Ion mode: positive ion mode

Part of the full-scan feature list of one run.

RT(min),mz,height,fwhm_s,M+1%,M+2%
0.22,154.967,4.6e1,34,-,-
0.29,158.963,8.0e1,11,-,-
0.54,117.965,4.4e1,13,-,-
0.60,297.080,4.4e1,28,-,-
0.75,415.872,1.4e2,4,-,-
0.75,129.036,1.3e2,5,-,-
0.75,413.868,1.2e2,4,-,-
0.75,314.915,9.0e1,6,-,-
0.75,313.917,8.6e1,5,-,-
0.75,730.800,6.0e1,4,-,-
0.75,531.844,5.6e1,4,-,-
0.77,198.935,1.2e3,6,24,26
0.77,110.002,1.1e3,5,-,-
0.77,214.914,1.0e3,6,-,-
0.77,458.850,9.0e2,5,23,26
0.77,182.960,7.3e2,5,-,-
0.77,442.872,7.2e2,5,32,39
0.77,572.831,5.8e2,5,42,43
0.77,223.987,5.5e2,5,-,-
0.77,125.985,5.3e2,7,-,-
0.77,556.853,4.8e2,5,46,61
0.77,328.893,4.6e2,6,22,-
0.77,111.010,4.4e2,6,-,-
0.77,112.006,4.1e2,6,-,-
0.77,344.871,4.0e2,5,-,-
0.77,588.808,3.5e2,5,-,-
0.77,474.828,3.4e2,5,-,-
0.77,398.901,3.1e2,5,-,-
0.77,184.960,3.1e2,5,-,-
0.77,183.963,2.6e2,5,-,-
0.77,426.896,2.5e2,5,-,-
0.77,312.918,2.3e2,6,-,-
0.77,414.877,2.2e2,5,-,-
0.77,239.966,2.0e2,6,-,-
0.77,224.990,2.0e2,6,-,-
0.77,686.815,2.0e2,4,68,81
0.77,400.901,2.0e2,5,-,-
0.77,225.986,1.9e2,5,-,-
0.77,128.020,1.8e2,6,-,-
0.77,671.830,1.5e2,4,-,-
0.77,528.856,1.5e2,5,-,-
0.77,382.923,1.4e2,5,-,-
0.77,146.165,1.3e2,4,-,-
0.77,590.817,1.3e2,5,-,-
0.77,428.894,1.3e2,4,-,-
0.77,542.875,1.2e2,4,-,-
0.77,673.821,1.2e2,4,-,-
0.77,416.879,1.2e2,5,-,-
0.77,114.988,1.2e2,6,-,-
0.77,427.898,1.2e2,5,-,-
0.77,559.848,1.1e2,5,-,-
0.77,604.795,1.0e2,6,-,-
0.77,704.786,1.0e2,5,-,-
0.77,216.949,9.8e1,5,-,-
0.77,560.843,9.5e1,4,-,-
0.77,243.015,9.4e1,5,-,-
0.77,703.793,9.2e1,5,-,-
0.77,816.767,8.1e1,4,-,-
0.77,645.811,7.9e1,6,-,-
0.77,802.776,7.8e1,4,-,-
0.77,630.824,6.8e1,5,-,-
0.77,800.779,6.7e1,4,-,-
0.77,775.775,6.6e1,4,-,-
0.77,127.025,6.3e1,6,-,-
0.77,476.842,4.6e1,5,-,-
0.78,151.035,1.4e2,5,-,-
0.78,462.844,8.7e1,5,-,-
0.85,381.076,3.7e2,5,-,-
0.87,104.103,8.7e2,4,-,-
0.87,147.075,2.5e2,4,-,-
0.87,105.110,1.4e2,3,-,-
0.87,249.037,1.3e2,5,-,-
0.88,148.059,4.7e2,4,-,-
0.88,130.048,4.4e2,4,-,-
0.94,353.080,7.5e2,3,-,-
0.94,346.006,5.8e1,6,-,-
0.95,116.066,8.6e2,3,-,-
0.95,490.170,2.0e2,5,-,-
0.95,246.056,5.1e1,5,-,-
0.97,381.072,2.1e3,4,20,-
0.97,196.043,1.0e3,3,-,-
0.97,802.139,5.1e2,3,-,-
0.97,818.116,4.6e2,3,-,-
0.97,396.050,4.4e2,3,-,-
0.97,476.007,3.9e2,3,-,-
0.97,127.038,1.3e2,4,-,-
0.97,362.088,1.3e2,4,-,-
0.97,238.037,8.0e1,3,-,-
0.97,145.049,8.0e1,7,-,-
0.97,351.067,7.5e1,6,-,-
0.97,162.075,6.5e1,5,-,-
0.97,281.049,4.4e1,33,-,-
0.99,263.014,4.4e2,8,-,-
0.99,493.970,8.5e1,11,-,-
0.99,515.080,7.7e1,7,-,-
0.99,460.017,6.5e1,7,-,-
0.99,610.008,5.3e1,11,-,-
1.00,533.060,3.6e2,7,13,39
1.00,157.010,8.8e1,8,-,-
1.00,258.043,5.6e1,7,-,-
1.02,291.016,2.9e2,12,-,-
1.02,306.995,2.1e2,11,-,-
1.02,118.085,1.8e2,5,-,-
1.02,293.013,8.2e1,12,-,-
1.02,425.036,7.2e1,12,-,-
1.02,398.983,6.8e1,13,-,-
1.02,154.000,5.6e1,14,-,-
1.05,396.987,1.3e2,15,-,-
1.05,130.996,6.2e1,15,-,-
1.05,371.011,4.8e1,10,-,-
1.05,401.016,4.5e1,11,-,-
1.07,325.974,1.1e2,8,-,-
1.09,568.900,4.3e1,11,-,-
1.14,328.961,9.8e1,8,-,-
1.14,327.971,7.7e1,7,-,-
1.14,332.927,5.1e1,5,-,-
1.14,452.845,4.8e1,13,-,-
1.16,277.969,2.4e2,14,17,-
1.16,321.959,1.5e2,14,-,-
1.16,322.967,1.4e2,13,-,-
1.16,317.962,9.9e1,5,-,-
1.16,627.988,5.4e1,7,-,-
1.16,584.860,5.2e1,13,-,-
1.16,330.952,4.5e1,11,-,-
1.17,324.965,1.1e3,14,12,46
1.17,229.953,8.0e1,12,-,-
1.17,334.928,5.2e1,8,-,-
1.19,586.870,5.2e1,9,-,-
1.21,231.973,1.9e2,19,15,41
1.21,169.974,5.6e1,16,-,-
1.22,236.952,8.7e1,18,16,-
1.28,297.081,5.3e1,60,-,-
1.28,141.958,4.9e1,15,-,-
1.29,184.984,9.1e1,27,-,-
1.31,143.959,2.2e2,132,9,47
1.33,118.085,1.7e2,5,-,-
1.34,139.987,4.3e1,23,-,-
1.38,140.995,7.3e1,38,-,-
1.39,382.967,4.8e1,9,-,-
1.45,150.059,8.5e1,5,-,-
1.48,157.975,2.1e2,6,-,-
1.48,159.969,1.1e2,5,-,-
1.50,308.087,6.8e2,7,17,8
1.50,179.050,4.6e1,9,-,-
1.51,382.977,4.5e1,18,-,-
1.55,289.978,2.3e2,15,14,-
1.55,442.972,2.1e2,7,-,-
1.55,437.968,1.6e2,7,40,11
1.55,393.981,1.3e2,8,22,-
1.55,568.855,5.2e1,9,-,-
1.56,440.976,5.2e2,7,-,-
1.56,437.972,1.7e2,8,37,10
1.56,129.018,1.4e2,8,-,-
1.56,139.002,1.3e2,9,-,-
1.56,291.970,1.3e2,10,-,-
1.56,441.985,6.9e1,4,-,-
1.56,443.983,5.8e1,7,-,-
1.56,433.977,5.7e1,8,-,-
1.56,175.024,4.9e1,8,-,-
1.58,685.996,2.2e2,7,29,53
1.58,294.960,7.4e1,13,-,-
1.58,689.988,4.9e1,4,-,-
1.58,201.956,4.5e1,19,-,-
1.60,682.991,5.3e1,7,-,-
1.65,146.063,6.7e1,10,-,-
1.67,493.970,4.1e2,9,25,62
1.67,196.045,2.8e2,11,12,-
1.67,358.096,2.7e2,8,-,-
1.67,414.017,5.9e1,9,-,-
1.67,361.951,5.7e1,10,-,-
1.67,491.977,5.1e1,10,36,-
1.67,251.968,4.9e1,7,-,-
1.67,292.989,4.5e1,6,-,-
1.68,411.007,1.3e2,7,22,-
1.68,178.034,7.6e1,8,-,-
1.68,497.965,7.0e1,8,-,-
1.72,213.962,4.1e2,12,-,-
1.72,215.957,1.9e2,12,17,17
1.72,231.974,6.6e1,12,-,-
1.75,254.988,3.9e2,12,-,-
1.75,326.964,2.0e2,9,19,-
1.75,228.966,1.1e2,12,-,-
1.75,130.049,8.7e1,11,-,-
1.77,256.975,2.9e2,12,-,-
1.77,169.973,5.5e1,12,-,-
1.82,186.966,8.6e1,14,-,-
1.84,332.129,7.0e2,5,-,-
1.85,424.098,8.2e1,6,-,-
1.89,101.964,5.7e1,18,-,-
1.90,182.081,1.5e2,3,-,-
1.90,165.054,8.5e1,3,-,-
1.96,241.152,6.6e1,14,-,-
1.97,132.100,3.1e2,4,-,-
1.97,414.157,1.1e2,4,-,-
1.99,140.994,5.8e1,10,-,-
2.01,210.060,5.3e1,7,-,-
2.01,192.052,4.7e1,6,-,-
2.02,507.989,1.4e2,5,-,-
2.02,101.965,7.0e1,61,-,-
2.02,241.155,4.4e1,11,-,-
2.13,145.954,1.1e2,89,-,-
2.13,140.997,7.6e1,8,-,-
2.18,184.985,9.4e1,100,-,-
2.18,229.156,8.7e1,7,-,-
2.19,180.087,3.3e2,3,-,-
2.21,355.050,4.8e1,6,-,-
2.28,254.159,8.8e1,4,-,-
2.35,141.959,7.4e1,66,-,-
2.35,140.994,7.1e1,39,-,-
2.36,146.059,1.4e2,6,-,-
2.40,139.988,4.4e1,41,-,-
2.52,524.219,7.3e1,5,19,-
2.58,178.049,1.4e2,3,-,-
2.58,145.953,8.6e1,29,-,-
2.58,442.025,8.2e1,4,-,-
2.60,142.989,4.3e1,44,-,-
2.62,200.090,1.2e2,4,-,-
2.65,384.109,5.2e2,3,-,-
2.65,158.081,7.1e1,8,-,-
2.67,195.120,1.2e2,5,-,-
2.69,146.075,4.8e1,3,-,-
2.74,138.980,5.1e1,10,-,-
2.84,140.993,7.1e1,20,-,-
2.86,219.048,6.9e1,6,-,-
2.87,192.140,2.5e2,3,-,-
2.87,400.145,1.5e2,5,-,-
2.92,319.132,8.5e1,3,-,-
2.92,350.061,7.8e1,4,-,-
2.92,335.106,7.2e1,3,-,-
2.92,101.964,5.6e1,38,-,-
2.99,130.063,4.2e2,4,-,-
3.01,289.993,5.2e1,5,-,-
3.03,239.147,1.7e2,4,-,-
3.09,145.953,8.4e1,23,11,22
3.11,137.964,4.7e1,61,-,-
3.16,140.992,6.6e1,14,-,-
3.20,339.989,7.0e1,6,-,-
3.21,384.020,1.6e2,4,18,-
3.21,425.046,1.6e2,4,-,-
3.21,136.015,4.8e1,3,-,-
3.23,205.095,2.1e2,3,-,-
3.23,139.988,6.3e1,37,-,-
3.23,191.033,5.2e1,8,-,-
3.26,154.966,4.7e1,56,-,-
3.28,140.953,4.7e1,36,-,-
3.40,414.156,1.2e3,3,23,-
3.40,252.105,1.1e3,3,15,-
3.40,550.032,6.7e2,4,-,-
3.40,202.123,4.8e2,3,-,-
3.40,218.120,7.0e1,3,-,-
3.42,504.982,6.5e2,5,-,-
3.43,207.056,7.5e2,4,-,-
3.43,130.064,6.0e2,4,15,-
3.43,369.108,5.1e2,4,-,-
3.43,506.979,3.3e2,4,-,-
3.43,508.984,8.3e1,3,-,-
3.45,139.038,9.5e1,3,-,-
3.45,233.972,7.6e1,5,-,-
3.54,184.984,7.7e1,22,-,-
3.57,757.213,2.4e2,4,-,-
3.57,140.995,5.4e1,22,-,-
3.60,331.126,1.6e2,4,-,-
3.67,664.116,1.0e2,7,-,-
3.69,664.128,1.1e2,9,32,-
3.71,111.018,6.2e1,8,-,-
3.74,440.143,2.0e2,5,28,-
3.74,869.098,7.7e1,5,-,-
3.76,741.218,1.6e4,4,38,-
3.76,595.159,2.7e3,4,33,-
3.76,433.107,2.1e3,4,26,5
3.76,769.674,5.2e2,4,96,-
3.76,744.230,4.8e2,4,-,-
3.76,797.139,4.3e2,4,40,-
3.76,887.279,3.7e2,4,-,-
3.76,651.081,2.2e2,4,-,-
3.76,843.145,1.9e2,4,-,-
3.76,530.055,1.8e2,4,-,-
3.76,653.077,1.2e2,4,-,-
3.76,795.134,1.1e2,4,-,-
3.76,836.134,9.1e1,6,-,-
3.76,743.525,7.2e1,7,-,-
3.76,649.080,7.0e1,5,-,-
3.76,129.054,5.9e1,5,-,-
3.76,419.579,4.5e1,5,-,-
3.79,141.958,6.9e1,77,-,-
3.81,184.982,6.6e1,11,-,-
3.83,140.993,5.8e1,16,-,-
3.84,140.950,5.9e1,39,-,-
3.86,303.132,1.1e2,4,-,-
3.86,186.965,6.9e1,9,-,-
3.88,189.125,1.5e2,3,-,-
3.88,500.197,1.3e2,7,-,-
3.89,308.109,3.2e2,3,-,-
3.89,263.541,1.3e2,3,-,-
3.89,175.147,4.9e1,4,-,-
3.91,330.028,1.8e2,3,-,-
3.96,160.075,2.8e2,4,-,-
3.98,209.152,1.3e2,6,-,-
3.98,207.065,1.0e2,8,-,-
4.00,611.158,2.7e2,6,-,-
4.00,137.964,5.0e1,56,-,-
4.03,207.135,8.2e2,5,18,-
4.03,387.201,2.4e2,3,-,-
4.03,440.109,1.8e2,3,-,-
4.03,189.125,1.3e2,4,-,-
4.03,418.243,7.9e1,6,-,-
4.10,184.985,7.0e1,60,-,-
4.11,757.214,1.5e2,8,-,-
4.13,139.986,5.1e1,19,-,-
4.17,101.966,5.3e1,9,-,-
4.18,209.151,2.0e2,6,-,-
4.20,445.134,5.6e1,6,-,-
4.22,193.048,1.7e2,3,-,-
4.23,303.129,8.6e2,5,23,-
4.25,111.018,8.0e1,4,-,-
4.25,141.957,5.4e1,5,-,-
4.27,697.085,2.6e2,4,-,-
4.27,648.073,1.9e2,4,-,-
4.28,595.161,1.1e4,4,25,8
4.28,433.108,8.2e2,3,-,-
4.28,236.177,5.8e2,3,-,-
4.28,160.075,1.5e2,4,-,-
4.28,489.033,1.3e2,4,-,-
4.28,162.054,1.1e2,7,-,-
4.28,651.087,5.4e1,4,-,-
4.30,379.050,1.8e2,3,-,-
4.30,127.037,9.8e1,3,-,-
4.37,741.219,5.8e2,4,40,13
4.37,443.295,5.2e1,4,-,-
4.37,133.974,4.6e1,58,-,-
4.40,207.136,3.7e2,4,-,-
4.40,189.126,2.1e2,4,-,-
4.40,151.074,1.4e2,3,-,-
4.40,477.181,1.2e2,5,-,-
4.40,481.135,1.2e2,4,-,-
4.40,176.969,6.8e1,6,-,-
4.40,287.059,4.5e1,8,-,-
4.42,140.994,6.5e1,28,-,-
4.45,140.950,5.2e1,12,-,-
4.52,411.140,8.6e1,8,-,-
4.54,145.954,6.9e1,18,-,-
4.56,141.958,6.7e1,10,-,-
4.57,207.136,6.6e2,3,10,-
4.57,225.147,3.3e2,6,-,-
4.57,489.121,2.2e2,3,-,-
4.57,165.126,1.6e2,4,-,-
4.57,186.959,4.6e1,10,-,-
4.57,831.315,4.4e1,16,-,-
4.59,182.080,1.5e2,6,-,-
4.62,579.167,1.9e4,3,25,8
4.62,433.105,4.3e3,4,30,6
4.62,676.110,5.1e2,3,34,51
4.62,530.055,4.2e2,6,-,-
4.62,1214.257,4.1e2,4,-,-
4.62,681.091,2.4e2,5,42,45
4.62,725.224,2.3e2,6,-,-
4.62,532.047,2.1e2,7,-,-
4.62,632.080,1.7e2,5,41,-
4.62,674.104,1.2e2,3,-,-
4.62,694.121,1.0e2,4,-,-
4.62,1068.197,9.4e1,5,-,-
4.62,635.089,7.4e1,4,-,-
4.64,571.081,1.5e2,5,-,-
4.64,528.055,7.3e1,5,-,-
4.68,503.187,4.3e2,3,-,-
4.68,341.133,1.0e2,5,-,-
4.68,311.128,8.8e1,5,-,-
4.68,358.137,6.7e1,3,-,-
4.68,455.187,6.1e1,5,-,-
4.68,505.186,4.5e1,4,-,-
4.69,145.954,6.6e1,17,-,-
4.71,219.100,1.1e2,6,-,-
4.71,140.991,5.9e1,14,-,-
4.73,139.987,4.3e1,34,-,-
4.76,141.960,6.7e1,49,-,-
4.76,397.164,5.6e1,8,-,-
4.78,531.136,6.7e1,6,27,-
4.81,336.082,6.1e1,10,-,-
4.81,186.958,5.3e1,24,-,-
4.83,355.113,6.0e2,8,-,-
4.83,489.135,2.4e2,4,-,-
4.83,563.064,1.9e2,7,-,-
4.83,325.104,1.7e2,10,-,-
4.83,207.136,1.6e2,7,-,-
4.83,471.124,1.3e2,4,32,-
4.83,189.126,1.2e2,4,-,-
4.83,565.065,9.6e1,5,-,-
4.83,177.054,9.1e1,22,-,-
4.83,179.068,5.8e1,5,-,-
4.83,561.065,5.3e1,5,-,-
4.83,457.105,5.0e1,5,-,-
4.83,201.051,4.6e1,6,-,-
4.86,137.964,4.7e1,46,-,-
4.88,231.050,4.9e1,7,-,-
4.88,322.994,4.6e1,9,-,-
4.90,512.203,1.7e2,4,-,-
4.90,904.154,1.1e2,3,-,-
4.90,524.169,7.1e1,8,-,-
4.90,348.273,6.8e1,7,-,-
4.91,341.082,4.9e2,8,19,-
